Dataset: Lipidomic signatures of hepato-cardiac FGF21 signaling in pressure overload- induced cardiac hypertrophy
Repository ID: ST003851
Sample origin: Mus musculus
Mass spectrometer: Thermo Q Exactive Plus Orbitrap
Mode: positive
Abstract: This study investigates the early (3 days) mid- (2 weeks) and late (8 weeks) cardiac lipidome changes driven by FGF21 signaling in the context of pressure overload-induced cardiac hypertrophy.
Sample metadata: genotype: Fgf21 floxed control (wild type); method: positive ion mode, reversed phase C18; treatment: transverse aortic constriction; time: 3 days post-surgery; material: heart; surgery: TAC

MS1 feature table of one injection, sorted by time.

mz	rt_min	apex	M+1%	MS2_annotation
992.7662	15.10	6.2e7	66	TG 62:14, C65H98O6 [M+NH4]+
1034.8168	15.10	9.7e6	78
1062.8471	15.10	6.9e6	77
1020.7991	15.10	5.6e6	75
1076.8632	15.10	4.0e6	-
1048.8310	15.10	1.7e6	-
1018.7851	15.18	4.8e6	71
916.7383	15.18	3.3e6	-
816.7067	15.18	2.3e6	54
1443.0042	15.21	4.0e6	89
575.5029	15.21	2.4e6	36	C37H68O5 [M+H-H2O]+
1425.9775	15.21	2.1e6	103
573.4874	15.21	1.7e6	43
601.5170	15.25	7.0e7	39
1469.0194	15.25	6.0e7	89
1451.9930	15.25	3.6e7	88
968.7685	15.25	3.5e7	68	TG 60:12, C63H98O6 [M+NH4]+
994.7839	15.25	3.0e7	73
1010.8165	15.25	4.8e6	75
1036.8324	15.25	4.2e6	77
994.7601	15.25	4.0e6	70
1038.8460	15.25	3.7e6	72
1064.8619	15.25	3.6e6	70
1044.7995	15.25	3.5e6	79
866.7224	15.25	3.1e6	57	TG 52:7, C55H92O6 [M+NH4]+
623.5027	15.25	3.1e6	-
842.7231	15.25	2.6e6	59	TG 50:5, C53H92O6 [M+NH4]+
1473.9735	15.25	2.0e6	89
1023.8188	15.25	1.9e6	-
1052.8626	15.25	1.8e6	79
1078.8750	15.25	1.5e6	85
892.7380	15.28	2.1e7	61
627.5339	15.28	1.0e7	44
1478.0068	15.28	8.0e6	88
1495.0332	15.28	7.5e6	72
868.7385	15.28	6.6e6	63
934.7853	15.28	4.0e6	66
918.7537	15.32	2.0e7	65
945.7515	15.32	5.0e6	-
1020.8000	15.32	4.2e6	72
936.8005	15.32	3.9e6	70
960.8008	15.32	3.3e6	41
978.8460	15.32	1.8e6	-
985.7984	15.32	1.6e6	-
944.7669	15.35	1.8e8	59
986.8160	15.35	1.7e7	75
1014.8467	15.35	1.2e7	65
1028.8626	15.35	8.7e6	74
973.8028	15.35	6.3e6	-
986.7920	15.35	2.9e6	-
1000.8308	15.35	2.7e6	68
968.7674	15.39	1.0e8	66
994.7838	15.39	5.8e7	77	TG 62:13, C65H100O6 [M+NH4]+
880.7170	15.39	5.2e7	65
863.6912	15.39	2.5e7	64
994.7612	15.39	9.5e6	-
1010.8156	15.39	8.8e6	69
197.0805	15.39	6.2e6	-	C10H13O4+
1038.8467	15.39	5.1e6	78
1036.8319	15.39	4.8e6	76
1052.8627	15.39	4.1e6	69
1064.8629	15.39	2.7e6	73
964.8105	15.39	1.6e6	-
601.5186	15.46	5.4e7	42	C39H69O4+
1471.0341	15.46	2.4e7	89
1454.0078	15.46	1.5e7	87
906.7538	15.46	3.9e6	62	TG 55:8, C58H96O6 [M+NH4]+
792.7071	15.46	3.4e6	53	TG 46:2, C49H90O6 [M+NH4]+
1445.0193	15.46	3.2e6	91
575.5027	15.46	2.6e6	44	C37H67O4+
1427.9924	15.46	2.1e6	88
818.7230	15.49	6.2e6	53
996.7763	15.49	4.5e6	79
1480.0226	15.49	4.1e6	89
778.6063	15.49	3.4e6	101
1497.0493	15.49	2.6e6	70
932.7693	15.49	2.0e6	67	TG 57:9, C60H98O6 [M+NH4]+
629.5505	15.49	1.9e6	47
1080.8933	15.49	1.5e6	78
970.7841	15.53	5.8e7	70	TG 60:11, C63H100O6 [M+NH4]+
944.7690	15.53	3.7e7	66	TG 58:10, C61H98O6 [M+NH4]+
996.7996	15.53	3.5e7	71
844.7386	15.53	2.4e7	60	TG 50:4, C53H94O6 [M+NH4]+
1012.8313	15.53	6.5e6	75
971.7662	15.53	5.9e6	-
1040.8617	15.53	4.3e6	74
986.8160	15.53	3.8e6	-
886.7856	15.53	3.6e6	61
1054.8781	15.53	3.3e6	77
914.8156	15.53	3.1e6	61
1028.8628	15.53	2.1e6	65
928.8319	15.53	2.0e6	61
1066.8776	15.53	2.0e6	82
870.7365	15.53	1.6e6	-
870.7540	15.56	4.0e7	56
868.7391	15.56	1.6e7	-
912.8007	15.56	4.0e6	67
952.8313	15.56	3.1e6	63
894.7352	15.56	2.4e6	70
910.7850	15.56	2.3e6	66
954.8468	15.56	2.2e6	63
937.8019	15.56	2.1e6	-
896.7664	15.60	1.9e8	56	TG 54:6, C57H98O6 [M+NH4]+
894.7554	15.60	3.0e7	63	TG 54:7, C57H96O6 [M+NH4]+
947.7652	15.60	1.8e7	-
938.8159	15.60	1.5e7	64
966.8468	15.60	1.3e7	66
920.7487	15.60	1.1e7	78
980.8624	15.60	8.1e6	-
899.7796	15.60	5.6e6	15
925.8026	15.60	4.4e6	-
938.7931	15.60	2.7e6	-
946.7775	15.63	3.4e8	36
920.7689	15.63	1.9e8	65
1016.8623	15.63	1.8e7	71
988.8317	15.63	1.6e7	68
990.8471	15.63	1.2e7	62
962.8157	15.63	1.1e7	64
1030.8783	15.63	9.8e6	73
1004.8626	15.63	5.7e6	73
988.8067	15.63	3.0e6	77
951.7399	15.63	2.8e6	67
1002.8469	15.63	2.7e6	81
925.7249	15.63	2.1e6	66
961.7963	15.63	1.6e6	79
972.7997	15.66	2.6e7	73	C63H106NO6+
972.7767	15.66	3.7e6	73
1014.8477	15.66	3.5e6	72
577.5186	15.66	3.0e6	-	C37H69O4+
1447.0350	15.66	2.2e6	92
1042.8784	15.66	2.2e6	70
1056.8940	15.66	1.9e6	74
1022.8157	15.70	5.3e6	79	C67H108NO6+
884.7702	15.70	4.1e6	60
858.7544	15.70	3.1e6	62	TG 51:4, C54H96O6 [M+NH4]+
603.5347	15.70	2.3e6	43
1474.0532	15.70	2.0e6	49
964.8314	15.73	1.2e7	73
992.8620	15.73	9.6e6	66
1018.8775	15.73	8.1e6	-
950.7841	15.73	6.7e6	-
908.7702	15.73	6.2e6	61
1006.8781	15.73	6.1e6	69
1032.8927	15.73	5.5e6	74
978.8466	15.73	2.4e6	-
882.7560	15.73	2.4e6	60	TG 53:6, C56H96O6 [M+NH4]+
998.8148	15.77	1.5e7	72
794.7230	15.77	4.5e6	-
934.7849	15.77	4.3e6	68	TG 57:8, C60H100O6 [M+NH4]+
924.7718	15.77	3.2e6	-
960.8003	15.77	2.4e6	70	C62H106NO6+
998.7892	15.77	2.1e6	80
964.8073	15.77	1.8e6	67
846.7524	15.80	8.6e7	53	TG 50:3, C53H96O6 [M+NH4]+
820.7387	15.80	2.5e7	55	TG 48:2, C51H94O6 [M+NH4]+
888.8012	15.80	9.3e6	-
1024.8306	15.80	3.6e6	73
862.7854	15.80	3.3e6	-
931.8504	15.80	3.1e6	-
890.8140	15.80	2.5e6	-
904.8324	15.80	1.6e6	-
872.7692	15.84	2.7e8	60
940.8316	15.84	2.4e7	62
942.8458	15.84	1.5e7	68
914.8153	15.84	1.5e7	70	C58H108NO6+
956.8627	15.84	8.1e6	64
940.8089	15.84	5.5e6	68
903.7401	15.84	5.1e6	66
928.8265	15.84	3.1e6	-	C59H110NO6+
877.7256	15.84	2.7e6	-
846.7387	15.84	2.1e6	-
913.7955	15.84	1.8e6	-
898.7789	15.87	5.7e8	52
968.8623	15.87	3.2e7	75
948.7770	15.87	2.1e7	-
982.8779	15.87	1.5e7	69
922.7640	15.87	1.3e7	72
968.8371	15.87	6.5e6	62
954.8468	15.87	4.3e6	72
922.7826	15.90	3.3e8	59
948.7978	15.90	1.8e8	69
896.7707	15.90	7.8e7	64	TG 54:6, C57H98O6 [M+NH4]+
949.7815	15.90	2.6e7	-
992.8622	15.90	2.0e7	66
964.8313	15.90	1.5e7	70	C62H110NO6+
1018.8781	15.90	1.3e7	70
990.8473	15.90	1.1e7	67
1006.8783	15.90	8.5e6	76
1032.8938	15.90	6.7e6	74
577.5184	15.90	3.7e6	36	C37H69O4+
980.8620	15.90	3.2e6	65	C63H114NO6+
927.7408	15.90	2.8e6	55
953.7551	15.90	2.7e6	64
990.8234	15.90	1.6e6	65
974.8150	15.94	3.4e7	72
974.7909	15.94	5.2e6	72
1016.8632	15.94	3.1e6	76
1044.8938	15.94	2.1e6	77
1058.9093	15.94	1.6e6	78
886.7859	15.97	1.1e7	58
860.7703	15.97	9.9e6	57	TG 51:3, C54H98O6 [M+NH4]+
1000.8291	15.97	4.9e6	71	TG 62:10, C65H106O6 [M+NH4]+
834.7548	15.97	2.4e6	61	C52H100NO6+
924.7971	16.01	1.9e8	58	C57H107NNaO6+
950.8111	16.01	8.8e7	70
966.8469	16.01	1.4e7	65
951.7965	16.01	1.1e7	45
994.8767	16.01	1.1e7	73
912.8017	16.01	7.7e6	60
1008.8935	16.01	7.4e6	74	C65H118NO6+
1020.8923	16.01	6.5e6	75
1034.9079	16.01	5.0e6	71
898.7672	16.01	4.4e6	67
929.7562	16.01	2.9e6	66
979.8504	16.01	2.4e6	-
994.8510	16.01	1.9e6	67
955.7705	16.01	1.9e6	83
936.8007	16.04	7.5e6	69	TG 57:7, C60H102O6 [M+NH4]+
962.8158	16.04	3.8e6	65	TG 59:8, C62H104O6 [M+NH4]+
910.7862	16.04	3.6e6	68	TG 55:6, C58H100O6 [M+NH4]+
1026.8476	16.04	2.1e6	71	C67H112NO6+
1046.9099	16.04	1.8e6	-
932.8052	16.04	1.7e6	61
822.7545	16.07	3.5e7	54	TG 48:1, C51H96O6 [M+NH4]+
890.8168	16.07	6.6e6	66
796.7390	16.07	5.9e6	52	TG 46:0, C49H94O6 [M+NH4]+
864.8012	16.07	3.7e6	-
932.8631	16.07	3.5e6	60
900.7933	16.11	8.7e8	44
874.7839	16.11	5.6e8	59
848.7695	16.11	1.0e8	59	TG 50:2, C53H98O6 [M+NH4]+
970.8781	16.11	4.0e7	69
942.8470	16.11	3.0e7	67
944.8614	16.11	2.7e7	66
916.8307	16.11	2.3e7	63
958.8783	16.11	1.0e7	71
601.5185	16.11	8.3e6	42	C39H69O4+
956.8624	16.11	6.1e6	64
942.8246	16.11	6.0e6	68
905.7554	16.11	5.3e6	70
575.5025	16.11	3.3e6	-	C37H67O4+
879.7410	16.11	2.9e6	59
931.8503	16.11	2.8e6	-
186.0578	16.11	1.8e6	-
984.8936	16.14	1.6e7	69
927.7960	16.14	1.3e7	-
984.8675	16.14	2.8e6	72
938.8150	16.14	2.2e6	71	C60H108NO6+
998.8736	16.14	1.7e6	-
926.8137	16.17	1.1e8	67
950.8145	16.17	7.5e7	69
976.8309	16.17	4.7e7	71
976.8076	16.17	1.0e7	73
968.8630	16.17	8.2e6	66
996.8931	16.17	7.3e6	68
992.8631	16.17	6.1e6	70
1010.9097	16.17	5.0e6	68
1034.9099	16.17	3.4e6	-
1046.9096	16.17	2.8e6	69
1060.9256	16.17	2.0e6	79
955.7717	16.17	2.0e6	-
931.7719	16.17	1.8e6	68
981.7870	16.17	1.5e6	67
953.8121	16.21	7.6e6	31
1002.8469	16.21	5.8e6	71	TG 62:9, C65H108O6 [M+NH4]+
1020.8942	16.21	4.8e6	74
836.7705	16.21	3.2e6	53	TG 49:1, C52H98O6 [M+NH4]+
966.8473	16.21	2.9e6	-	C62H112NO6+
1008.8944	16.21	2.3e6	-
888.8015	16.24	2.2e7	63	TG 53:3, C56H102O6 [M+NH4]+
914.8171	16.24	1.7e7	66
862.7862	16.24	8.9e6	60	TG 51:2, C54H100O6 [M+NH4]+
994.8782	16.24	6.3e6	65
1022.9087	16.24	4.3e6	68
1036.9248	16.24	3.2e6	73
957.7866	16.24	1.9e6	66
978.8448	16.28	2.1e7	72	TG 60:7, C63H108O6 [M+NH4]+
940.8327	16.28	3.2e6	67
1048.9253	16.28	2.5e6	72
979.8261	16.28	2.4e6	40
1062.9411	16.28	1.9e6	72
908.8065	16.31	9.9e6	-
934.8216	16.31	2.9e6	68
964.8318	16.31	2.7e6	-	C62H110NO6+
990.8476	16.31	1.7e6	65	C64H108O6 [M+NH4]+
850.7860	16.35	8.4e7	59
918.8473	16.35	1.6e7	66
960.8941	16.35	1.0e7	58
577.5186	16.35	6.0e6	38	C37H69O4+
892.8335	16.35	5.0e6	60
934.8790	16.35	2.4e6	84
902.8094	16.38	5.1e8	42	TG 54:3, C57H104O6 [M+NH4]+
876.7998	16.38	3.2e8	58
928.8296	16.38	1.4e8	67
928.8105	16.38	3.0e7	82
972.8940	16.38	2.9e7	70
944.8629	16.38	2.1e7	68	C60H114NO6+
946.8771	16.38	1.9e7	68
986.9098	16.38	1.4e7	60
998.9094	16.38	1.0e7	75
824.7707	16.38	1.0e7	47
603.5344	16.38	8.0e6	40	C39H72O5 [M+H-H2O]+
944.8401	16.38	3.7e6	59
907.7716	16.38	3.1e6	56
959.8822	16.38	2.3e6	-
881.7568	16.38	2.2e6	-
918.8254	16.38	2.1e6	-
1000.8893	16.38	1.9e6	58
986.8838	16.38	1.9e6	84
998.8830	16.38	1.7e6	-
970.8791	16.41	7.0e6	70
1012.9255	16.41	4.8e6	69
954.8239	16.41	4.3e6	58
910.8218	16.41	2.1e6	73
933.7870	16.41	1.8e6	82
601.5188	16.41	1.6e6	-	C39H70O5 [M+H-H2O]+
954.8468	16.45	2.3e7	66
1004.8630	16.45	8.0e6	76	TG 62:8, C65H110O6 [M+NH4]+
1020.8951	16.45	2.1e6	72
980.8616	16.48	1.2e7	66	C63H114NO6+
890.8174	16.48	1.2e7	62	TG 53:2, C56H104O6 [M+NH4]+
864.8023	16.48	3.3e6	61	TG 51:1, C54H102O6 [M+NH4]+
1022.9102	16.48	2.9e6	67
996.8952	16.48	2.0e6	77	C64H118NO6+
916.8327	16.52	1.2e7	65	TG 55:3, C58H106O6 [M+NH4]+
942.8484	16.52	6.1e6	70
886.8227	16.52	1.9e6	61
936.8366	16.59	4.2e6	64
936.8086	16.59	2.5e6	50
904.8299	16.63	2.0e8	59
930.8435	16.63	1.2e8	56
878.8173	16.63	6.2e7	60	TG 52:1, C55H104O6 [M+NH4]+
956.8624	16.63	3.5e7	68
946.8787	16.63	1.3e7	67
974.9089	16.63	1.1e7	71
972.8945	16.63	9.3e6	71
1000.9253	16.63	8.6e6	61
988.9253	16.63	6.9e6	75
852.8020	16.63	6.7e6	62
956.8396	16.63	6.5e6	-
1014.9411	16.63	5.7e6	72
920.8642	16.63	4.5e6	64
962.9100	16.63	2.3e6	66
909.7875	16.63	2.0e6	-
935.8029	16.63	1.9e6	-
603.5345	16.63	1.9e6	52	C39H71O4+
962.8528	16.63	1.8e6	75
982.8784	16.66	5.3e6	70
998.9106	16.66	2.4e6	71
1026.9412	16.66	1.9e6	81
1040.9571	16.66	1.6e6	69
1006.8790	16.70	3.8e6	77	C65H116NO6+
1032.8946	16.70	1.7e6	78	C67H118NO6+
918.8486	16.77	6.0e6	64	TG 55:2, C58H108O6 [M+NH4]+
944.8640	16.77	5.7e6	70	TG 57:3, C60H110O6 [M+NH4]+
892.8333	16.77	2.7e6	60	TG 53:1, C56H106O6 [M+NH4]+
970.8797	16.77	2.5e6	-	TG 59:4, C62H112O6 [M+NH4]+
888.8383	16.77	1.8e6	61
990.8846	16.80	3.1e6	71
932.8621	16.88	4.1e7	62	TG 56:2, C59H110O6 [M+NH4]+
958.8786	16.88	2.0e7	71	TG 58:3, C61H112O6 [M+NH4]+
906.8486	16.88	1.5e7	65
984.8947	16.88	9.5e6	69	TG 60:4, C63H114O6 [M+NH4]+
974.9108	16.88	6.3e6	67
1000.9266	16.88	4.8e6	73
1002.9398	16.88	4.8e6	67
1016.9571	16.88	3.8e6	73
1028.9571	16.88	3.6e6	70
1042.9730	16.88	3.1e6	67
948.8953	16.88	2.4e6	68
880.8333	16.88	2.2e6	64	TG 52:0, C55H106O6 [M+NH4]+
946.8805	16.99	2.9e6	70	TG 57:2, C60H112O6 [M+NH4]+
972.8961	17.01	2.5e6	66	TG 59:3, C62H114O6 [M+NH4]+
960.8952	17.11	1.5e7	68
1002.9425	17.11	4.3e6	71
1030.9721	17.11	3.1e6	72
1044.9889	17.11	2.7e6	73
934.8801	17.12	5.6e6	64
976.9273	17.12	1.6e6	66
986.9111	17.14	7.3e6	75
1028.9586	17.14	2.4e6	74
1056.9892	17.14	1.5e6	74
974.9117	17.22	1.8e6	70
988.9274	17.33	5.4e6	72	TG 60:2, C63H118O6 [M+NH4]+
962.9120	17.33	2.4e6	67
1030.9749	17.33	2.1e6	75
1263.1876	17.69	3.4e6	102
332.3311	18.97	6.0e7	25	C23H42N+
360.3622	18.97	2.5e7	27
304.2996	18.97	4.1e6	22
388.3935	18.97	2.3e6	30	C27H50N+
203.2231	19.03	1.7e7	11	Spermine, C10H26N4 [M+H]+
184.1810	19.03	2.5e6	11	C10H22N3+
226.9514	19.04	2.0e6	-
